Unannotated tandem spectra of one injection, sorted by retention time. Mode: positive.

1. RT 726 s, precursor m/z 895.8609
picco 895.8708: 100
picco 893.8456: 62
picco 601.6067: 51
picco 599.5779: 35
picco 580.6165: 32
picco 592.5715: 32
picco 892.8327: 31
picco 577.6017: 28
picco 575.5839: 28
picco 592.5995: 26

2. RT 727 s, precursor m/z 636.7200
picco 264.3049: 100
picco 282.3196: 20
picco 252.3043: 18
picco 265.3094: 17
picco 618.7028: 10
picco 602.6708: 10
picco 250.2876: 8
picco 283.3171: 7
picco 258.3221: 7
picco 247.2810: 6

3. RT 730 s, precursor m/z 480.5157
picco 480.5178: 100
picco 284.2970: 15
picco 256.2644: 14
picco 226.2582: 14
picco 228.2319: 8
picco 283.3202: 7
picco 258.2860: 5
picco 226.8356: 5
picco 333.0819: 5
picco 102.0933: 5

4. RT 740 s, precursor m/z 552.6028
picco 550.6232: 100
picco 282.3151: 27
picco 264.2632: 26
picco 252.2737: 22
picco 550.5656: 20
picco 254.2802: 19
picco 298.3447: 18
picco 255.2904: 18
picco 535.5565: 17
picco 270.3116: 17

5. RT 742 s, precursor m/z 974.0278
picco 480.5133: 100
picco 494.5298: 80
picco 481.5161: 45
picco 495.5327: 20
picco 496.5350: 9
picco 907.7667: 8
picco 264.2703: 8
picco 110.0704: 7
picco 482.5209: 7
picco 477.2839: 6

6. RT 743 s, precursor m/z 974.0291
picco 494.5292: 100
picco 480.5118: 80
picco 481.5180: 31
picco 495.5304: 27
picco 496.5349: 14
picco 482.5174: 8
picco 454.4992: 6
picco 184.0791: 6
picco 134.1037: 5
picco 268.0091: 5

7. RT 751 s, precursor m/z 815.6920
picco 184.0726: 100
picco 264.2643: 40
picco 616.5983: 30
picco 634.6022: 16
picco 815.6961: 14
picco 618.6066: 14
picco 604.5952: 14
picco 644.5201: 14
picco 813.5806: 13
picco 185.0743: 13

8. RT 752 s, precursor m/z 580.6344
picco 101.0692: 100
picco 282.3174: 45
picco 492.5476: 44
picco 255.2893: 37
picco 286.3171: 25
picco 480.5129: 25
picco 580.6431: 24
picco 254.2850: 23
picco 229.7984: 19
picco 268.3149: 19

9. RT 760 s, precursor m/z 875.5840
picco 875.5850: 100
picco 575.4996: 56
picco 603.5365: 54
picco 577.5183: 52
picco 872.6222: 39
picco 602.5197: 38
picco 873.6270: 27
picco 480.5153: 26
picco 494.5793: 21
picco 578.5208: 21

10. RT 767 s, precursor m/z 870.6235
picco 323.1128: 100
picco 305.0988: 42
picco 868.6794: 39
picco 362.1576: 33
picco 509.3030: 23
picco 397.1855: 23
picco 379.1707: 21
picco 380.1692: 17
picco 580.4931: 17
picco 184.0721: 16

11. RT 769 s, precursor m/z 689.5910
picco 689.5979: 100
picco 577.4500: 19
picco 687.5739: 17
picco 365.2484: 15
picco 547.5488: 15
picco 124.1022: 14
picco 171.1277: 14
picco 119.1085: 13
picco 135.1403: 13
picco 430.1397: 13

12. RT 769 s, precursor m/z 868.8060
picco 323.1568: 100
picco 868.8068: 70
picco 305.1521: 54
picco 397.2409: 49
picco 509.3815: 45
picco 436.2971: 36
picco 324.1619: 33
picco 379.2319: 32
picco 362.2104: 29
picco 381.2380: 26

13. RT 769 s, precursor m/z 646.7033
picco 264.3050: 100
picco 282.3178: 27
picco 265.3117: 20
picco 293.2556: 16
picco 124.1012: 15
picco 167.0922: 15
picco 123.1318: 15
picco 267.2737: 15
picco 115.0879: 14
picco 82.0777: 14

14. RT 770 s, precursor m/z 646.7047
picco 264.3054: 100
picco 265.3086: 37
picco 252.3039: 29
picco 282.3189: 22
picco 643.6025: 13
picco 124.1031: 12
picco 610.6870: 12
picco 81.0793: 12
picco 377.3528: 12
picco 250.2285: 11

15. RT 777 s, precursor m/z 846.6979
picco 184.0763: 100
picco 424.4540: 50
picco 684.6498: 41
picco 666.6403: 33
picco 668.6375: 32
picco 649.6242: 31
picco 685.6631: 28
picco 844.6071: 23
picco 824.1713: 23
picco 264.2642: 22

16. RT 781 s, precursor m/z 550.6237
picco 550.6259: 100
picco 464.5108: 29
picco 254.2812: 24
picco 282.3137: 23
picco 492.5574: 17
picco 534.5846: 15
picco 110.1021: 12
picco 264.2405: 12
picco 469.5494: 12
picco 226.2651: 11

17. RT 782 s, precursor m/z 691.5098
picco 691.5138: 100
picco 689.4957: 48
picco 118.0870: 20
picco 560.4911: 16
picco 494.5781: 16
picco 579.3815: 15
picco 689.6766: 14
picco 109.1035: 14
picco 466.5364: 12
picco 282.2856: 12

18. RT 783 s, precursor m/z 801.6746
picco 184.0730: 100
picco 264.2675: 66
picco 602.5844: 41
picco 282.2824: 28
picco 782.6540: 20
picco 620.6000: 18
picco 265.2741: 16
picco 263.2382: 16
picco 603.5873: 13
picco 783.6672: 13

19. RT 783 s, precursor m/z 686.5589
picco 241.0708: 100
picco 221.0469: 37
picco 195.0616: 30
picco 242.0792: 27
picco 560.5009: 27
picco 239.0536: 26
picco 197.0817: 23
picco 223.0576: 21
picco 243.0688: 21
picco 167.0792: 19

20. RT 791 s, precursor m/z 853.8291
picco 853.8320: 100
picco 794.7455: 45
picco 283.0667: 29
picco 796.7590: 22
picco 577.6231: 19
picco 578.6234: 17
picco 783.6967: 16
picco 184.1051: 13
picco 795.7488: 12
picco 792.7330: 12

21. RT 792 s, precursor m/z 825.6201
picco 184.0733: 100
picco 551.4982: 33
picco 628.6020: 28
picco 823.6430: 28
picco 822.6361: 24
picco 264.2679: 24
picco 825.6205: 20
picco 552.5071: 20
picco 208.0038: 16
picco 98.9865: 14

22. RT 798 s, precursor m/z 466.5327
picco 466.5332: 100
picco 184.0735: 40
picco 214.1371: 17
picco 194.0458: 16
picco 193.0542: 14
picco 165.1083: 14
picco 182.0249: 14
picco 198.0453: 14
picco 222.7864: 13
picco 195.0328: 13

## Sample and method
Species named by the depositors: Pseudomonas aeruginosa group
Mass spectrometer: maXis
Setting: pH 7
Material: sputum culture in artificial CF medium
Title: WinCF pH Experiments
Keywords: cystic fibrosis
